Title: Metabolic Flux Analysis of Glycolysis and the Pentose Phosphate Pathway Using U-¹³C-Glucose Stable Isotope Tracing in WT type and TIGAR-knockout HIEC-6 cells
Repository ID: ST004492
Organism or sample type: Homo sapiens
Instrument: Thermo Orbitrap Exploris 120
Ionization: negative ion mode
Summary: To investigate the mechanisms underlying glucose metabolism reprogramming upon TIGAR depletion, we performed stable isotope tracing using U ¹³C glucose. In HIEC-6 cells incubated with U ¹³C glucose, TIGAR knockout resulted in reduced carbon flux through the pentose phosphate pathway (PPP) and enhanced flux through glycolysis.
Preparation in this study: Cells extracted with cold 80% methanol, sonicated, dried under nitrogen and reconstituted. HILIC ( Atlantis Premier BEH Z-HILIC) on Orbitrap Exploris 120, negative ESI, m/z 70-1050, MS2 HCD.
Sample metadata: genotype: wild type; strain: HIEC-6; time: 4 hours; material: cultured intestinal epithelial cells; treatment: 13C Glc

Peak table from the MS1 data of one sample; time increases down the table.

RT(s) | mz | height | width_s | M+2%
513 | 135.8948 | 7.8e5 | 3 | -
513 | 163.8403 | 2.0e5 | 1 | -
513 | 132.9002 | 3.5e5 | 4 | -
513 | 192.9114 | 2.7e5 | 2 | -
514 | 165.8373 | 1.7e5 | 2 | -
514 | 73.0295 | 1.8e5 | 19 | -
514 | 119.9470 | 1.7e5 | 7 | -
515 | 192.9114 | 3.0e5 | 3 | -
515 | 271.9404 | 1.9e5 | 106 | -
515 | 135.8948 | 7.4e5 | 2 | -
515 | 163.8403 | 1.9e5 | 3 | -
516 | 168.9894 | 5.4e5 | 14 | -
516 | 191.9838 | 2.5e5 | 4 | -
518 | 132.9002 | 3.3e5 | 2 | -
518 | 114.9493 | 1.4e5 | 5 | -
518 | 141.0169 | 8.5e5 | 4 | -
518 | 99.9257 | 2.5e5 | 10 | -
518 | 192.9114 | 2.6e5 | 5 | -
518 | 120.0316 | 1.7e5 | 33 | -
518 | 195.9058 | 6.8e5 | 28 | -
518 | 159.9392 | 1.6e5 | 9 | -
519 | 132.9002 | 3.2e5 | 1 | -
519 | 94.9251 | 1.8e5 | 7 | -
519 | 92.9280 | 2.7e5 | 13 | -
519 | 165.8373 | 2.4e5 | 4 | -
519 | 176.8953 | 2.2e5 | 3 | -
520 | 132.9002 | 3.3e5 | 2 | -
521 | 116.9725 | 3.0e5 | 1 | -
522 | 135.8948 | 7.7e5 | 6 | -
522 | 116.9725 | 3.0e5 | 1 | -
522 | 163.8403 | 2.8e5 | 6 | -
523 | 141.0169 | 8.2e5 | 2 | -
523 | 132.9002 | 3.3e5 | 2 | -
523 | 141.0169 | 8.0e5 | 3 | -
523 | 163.8403 | 3.1e5 | 2 | -
523 | 192.9114 | 2.3e5 | 4 | -
524 | 176.8953 | 2.3e5 | 7 | -
524 | 137.8919 | 2.6e5 | 18 | -
525 | 94.9250 | 2.0e5 | 2 | -
525 | 73.0295 | 1.7e5 | 1 | -
526 | 114.9342 | 4.1e5 | 2 | -
526 | 141.0169 | 8.1e5 | 1 | -
526 | 94.9250 | 2.0e5 | 2 | -
527 | 168.9894 | 5.8e5 | 8 | -
527 | 191.9838 | 2.1e5 | 11 | -
528 | 114.9493 | 1.5e5 | 6 | -
528 | 141.0169 | 8.5e5 | 7 | -
528 | 135.8948 | 7.4e5 | 4 | -
528 | 114.9341 | 5.1e5 | 4 | -
528 | 94.9251 | 2.0e5 | 4 | -
529 | 163.8403 | 3.9e5 | 5 | -
529 | 132.9002 | 3.2e5 | 1 | -
529 | 154.9474 | 1.5e5 | 46 | -
530 | 99.9257 | 2.4e5 | 9 | -
530 | 114.9341 | 5.1e5 | 3 | -
530 | 132.9002 | 3.7e5 | 6 | -
531 | 163.8403 | 4.3e5 | 2 | -
531 | 160.9359 | 3.2e5 | 1 | -
531 | 92.9280 | 2.9e5 | 1 | -
531 | 73.0295 | 1.7e5 | 5 | -
531 | 248.9733 | 1.7e5 | 48 | -
531 | 168.9894 | 6.2e5 | 4 | -
531 | 165.8373 | 4.6e5 | 8 | -
532 | 167.8344 | 1.5e5 | 12 | -
533 | 161.9136 | 1.5e5 | 7 | -
533 | 168.9894 | 6.4e5 | 3 | -
533 | 119.9470 | 2.7e5 | 18 | -
533 | 116.9725 | 2.4e5 | 4 | -
533 | 120.0316 | 1.5e5 | 8 | -
533 | 135.8948 | 7.3e5 | 6 | -
533 | 165.8373 | 5.1e5 | 3 | -
534 | 73.0295 | 1.8e5 | 3 | -
534 | 191.9838 | 1.6e5 | 3 | -
534 | 141.0169 | 8.1e5 | 5 | -
534 | 119.9470 | 2.8e5 | 3 | -
534 | 160.9355 | 4.0e5 | 5 | -
535 | 92.9280 | 3.3e5 | 4 | -
535 | 223.0284 | 1.6e6 | 34 | -
535 | 94.9251 | 2.4e5 | 8 | -
535 | 209.8227 | 2.3e5 | 56 | -
536 | 137.8918 | 2.2e5 | 3 | -
536 | 160.9358 | 3.4e5 | 1 | -
537 | 165.8373 | 6.5e5 | 5 | -
537 | 114.9341 | 5.2e5 | 9 | -
537 | 98.9491 | 1.7e5 | 12 | -
537 | 132.9002 | 3.2e5 | 3 | -
537 | 168.9894 | 6.5e5 | 5 | -
537 | 137.8919 | 2.5e5 | 10 | -
538 | 146.9660 | 1.6e5 | 13 | -
538 | 160.9355 | 4.5e5 | 3 | -
538 | 191.9838 | 1.7e5 | 6 | -
538 | 141.0169 | 7.5e5 | 2 | -
538 | 114.9493 | 1.6e5 | 11 | -
539 | 135.8948 | 6.8e5 | 2 | -
539 | 208.8249 | 1.8e5 | 5 | -
539 | 146.9659 | 1.5e5 | 2 | -
539 | 94.9250 | 2.3e5 | 2 | -
540 | 141.0169 | 8.3e5 | 4 | -
540 | 160.9355 | 4.7e5 | 2 | -
540 | 119.9470 | 3.1e5 | 3 | -
541 | 132.9002 | 3.2e5 | 6 | -
541 | 114.9493 | 1.5e5 | 1 | -
541 | 92.9280 | 3.6e5 | 6 | -
541 | 168.9894 | 6.7e5 | 7 | -
541 | 73.0295 | 1.9e5 | 8 | -
542 | 135.8948 | 6.7e5 | 3 | -
542 | 234.8199 | 2.0e5 | 45 | -
542 | 211.1340 | 1.5e5 | 52 | -
542 | 92.9280 | 3.1e5 | 1 | -
542 | 159.9392 | 2.7e5 | 22 | -
543 | 146.9660 | 1.9e5 | 5 | -
543 | 94.9251 | 2.4e5 | 2 | -
543 | 165.8373 | 6.6e5 | 3 | -
543 | 160.9355 | 5.3e5 | 2 | -
544 | 135.8948 | 6.5e5 | 2 | -
544 | 92.9280 | 3.3e5 | 3 | -
544 | 154.9474 | 2.0e5 | 13 | -
544 | 141.0169 | 7.4e5 | 2 | -
544 | 73.0295 | 2.1e5 | 1 | -
544 | 160.9357 | 4.9e5 | 2 | -
544 | 119.9470 | 2.9e5 | 4 | -
544 | 99.9257 | 2.2e5 | 3 | -
545 | 114.9341 | 5.0e5 | 5 | -
545 | 220.9136 | 1.5e5 | 74 | -
546 | 135.8948 | 6.4e5 | 2 | -
546 | 168.9895 | 6.7e5 | 1 | -
546 | 92.9280 | 3.5e5 | 1 | -
546 | 99.9257 | 2.2e5 | 3 | -
547 | 141.0169 | 7.7e5 | 2 | -
547 | 114.9341 | 4.9e5 | 1 | -
547 | 94.9251 | 2.4e5 | 6 | -
547 | 167.8348 | 2.1e5 | 2 | -
547 | 168.9894 | 6.4e5 | 2 | -
547 | 154.9474 | 2.1e5 | 3 | -
547 | 163.8403 | 7.2e5 | 17 | -
547 | 135.8948 | 6.7e5 | 2 | -
547 | 92.9280 | 3.6e5 | 2 | -
547 | 118.9269 | 2.6e5 | 2 | -
548 | 154.9474 | 2.1e5 | 2 | -
548 | 141.0169 | 7.8e5 | 1 | -
548 | 119.9470 | 3.1e5 | 2 | -
548 | 191.9838 | 1.4e5 | 7 | -
549 | 135.8948 | 5.8e5 | 1 | -
549 | 114.9343 | 5.1e5 | 1 | -
549 | 265.1479 | 1.5e5 | 45 | -
549 | 208.8249 | 1.9e5 | 18 | -
549 | 141.0169 | 7.8e5 | 3 | -
549 | 160.9355 | 5.9e5 | 7 | -
549 | 114.9341 | 5.1e5 | 17 | -
549 | 114.9493 | 1.8e5 | 16 | -
549 | 73.0295 | 2.0e5 | 5 | -
549 | 120.0316 | 1.6e5 | 7 | -
550 | 92.9280 | 3.6e5 | 4 | -
550 | 99.9257 | 2.4e5 | 17 | -
550 | 142.9249 | 1.6e5 | 22 | -
551 | 132.9002 | 3.1e5 | 3 | -
551 | 137.8918 | 2.2e5 | 11 | -
551 | 161.9136 | 1.7e5 | 33 | -
551 | 163.8403 | 7.8e5 | 8 | -
551 | 119.9470 | 3.1e5 | 4 | -
552 | 224.0279 | 3.2e5 | 52 | -
552 | 253.2173 | 2.1e5 | 49 | -
552 | 160.9358 | 5.8e5 | 1 | -
552 | 159.9392 | 2.6e5 | 3 | -
552 | 156.9210 | 1.5e5 | 27 | -
552 | 141.0169 | 8.0e5 | 3 | -
552 | 256.8463 | 3.1e5 | 43 | -
552 | 229.9298 | 2.4e5 | 140 | -
553 | 168.9894 | 6.6e5 | 2 | -
553 | 172.9579 | 1.6e5 | 17 | -
553 | 92.9280 | 3.4e5 | 2 | -
553 | 154.9474 | 2.0e5 | 6 | -
554 | 159.9392 | 2.7e5 | 2 | -
554 | 293.1753 | 1.5e5 | 41 | -
554 | 167.8344 | 2.4e5 | 8 | -
555 | 165.8373 | 7.5e5 | 9 | -
555 | 92.9280 | 4.0e5 | 3 | -
555 | 225.0251 | 2.2e5 | 49 | -
555 | 101.0608 | 1.5e5 | 7 | -
556 | 165.8373 | 6.7e5 | 2 | -
556 | 283.2643 | 4.2e5 | 52 | -
556 | 154.9474 | 2.4e5 | 2 | -
556 | 159.9391 | 2.4e5 | 1 | -
556 | 172.9579 | 1.5e5 | 2 | -
556 | 384.9715 | 4.1e5 | 89 | -
557 | 136.8917 | 1.6e6 | 5 | -
557 | 92.9280 | 3.7e5 | 6 | -
557 | 227.2017 | 1.7e5 | 46 | -
557 | 160.9355 | 6.6e5 | 6 | -
557 | 119.9470 | 3.5e5 | 5 | -
557 | 118.9269 | 2.8e5 | 6 | -
557 | 132.9002 | 2.6e5 | 2 | -
557 | 141.0169 | 7.8e5 | 3 | -
557 | 118.9272 | 2.2e5 | 2 | -
557 | 165.8373 | 7.4e5 | 13 | -
557 | 167.8344 | 2.5e5 | 16 | -
557 | 146.9660 | 2.2e5 | 13 | -
558 | 135.8949 | 5.3e5 | 3 | -
558 | 119.9470 | 3.4e5 | 3 | -
558 | 159.9392 | 2.7e5 | 2 | -
